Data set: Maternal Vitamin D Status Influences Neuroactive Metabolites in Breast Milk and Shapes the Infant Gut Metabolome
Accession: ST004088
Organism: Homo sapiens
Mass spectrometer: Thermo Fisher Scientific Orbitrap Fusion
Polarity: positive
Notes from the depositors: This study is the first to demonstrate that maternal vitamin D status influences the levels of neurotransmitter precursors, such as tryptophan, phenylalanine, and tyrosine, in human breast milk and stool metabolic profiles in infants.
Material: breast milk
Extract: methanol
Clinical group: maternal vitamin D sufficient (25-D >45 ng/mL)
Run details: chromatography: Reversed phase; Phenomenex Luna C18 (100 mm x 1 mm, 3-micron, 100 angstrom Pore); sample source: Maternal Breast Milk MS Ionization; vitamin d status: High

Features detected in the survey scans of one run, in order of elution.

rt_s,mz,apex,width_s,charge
874,214.1802,2.9e4,8,-
875,205.0600,4.2e4,8,-
876,127.0155,3.6e4,9,-
876,372.3325,1.4e4,5,-
876,228.1359,3.7e4,8,-
877,620.4204,1.8e4,12,-
877,213.1597,1.5e4,9,-
878,323.2064,2.0e4,15,-
878,371.4017,1.6e4,9,-
881,165.9829,1.8e4,18,-
881,371.2271,1.8e4,10,-
881,371.3007,8.5e4,12,-
885,647.4200,1.4e4,12,-
885,371.3441,1.8e4,8,-
886,196.1332,1.7e4,11,-
887,371.3639,1.7e4,3,-
887,130.1227,3.7e4,12,-
887,346.2274,1.3e4,14,-
888,371.2828,1.3e4,8,-
889,372.3028,1.7e4,10,-
890,371.3481,1.4e4,4,-
893,371.3685,1.6e4,5,-
893,165.9828,1.4e4,3,-
893,371.2645,1.5e4,7,-
896,371.3008,8.0e4,11,1
896,144.1383,5.3e4,11,1
896,152.0165,3.3e4,12,-
898,371.3618,1.4e4,13,-
901,165.9829,1.7e4,16,-
904,371.3007,9.8e4,10,1
904,371.2647,2.0e4,17,-
905,371.2924,2.4e4,8,-
905,185.1172,1.5e4,32,-
905,298.0736,1.3e4,8,-
906,129.0546,1.1e5,2,-
906,297.0657,1.3e4,9,-
909,371.3009,1.0e5,6,1
909,371.4013,1.5e4,18,-
909,271.2743,4.4e4,7,1
910,269.1747,2.5e4,10,-
